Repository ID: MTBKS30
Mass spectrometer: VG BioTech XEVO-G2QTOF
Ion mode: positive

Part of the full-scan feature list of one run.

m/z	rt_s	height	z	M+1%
182.962	4	1.8e2	-	-
182.965	6	1.8e2	-	-
142.964	6	1.5e2	-	-
187.962	6	1.4e2	-	-
106.992	6	1.2e2	-	-
159.963	7	2.8e2	-	-
161.969	7	1.8e2	-	-
159.970	7	3.5e2	-	-
140.995	7	1.5e2	-	-
128.970	7	1.2e2	-	-
107.950	7	2.5e2	-	-
186.979	7	1.7e2	-	-
241.882	8	1.5e2	-	-
158.005	8	3.3e2	-	-
142.961	8	1.4e2	-	-
156.963	9	2.1e2	-	-
154.964	9	1.8e2	-	-
182.955	9	1.2e2	-	-
184.983	9	3.1e2	-	-
139.959	12	1.2e2	-	-
145.927	12	2.4e2	-	-
182.963	12	1.9e2	-	-
182.984	13	4.1e2	-	-
297.079	13	1.1e2	-	-
97.968	13	1.9e2	-	-
130.006	13	1.8e2	-	-
145.955	13	1.5e2	-	-
161.976	13	1.3e2	-	-
223.064	13	1.2e2	-	-
153.130	13	1.5e2	-	-
112.955	13	1.2e2	-	-
113.966	14	2.9e2	-	-
186.984	14	1.5e2	-	-
187.960	14	1.4e2	-	-
143.963	15	1.8e2	-	-
156.968	15	1.8e2	-	-
107.950	16	2.8e2	-	-
139.960	16	1.7e2	-	-
130.009	16	2.4e2	-	-
161.973	16	1.5e2	-	-
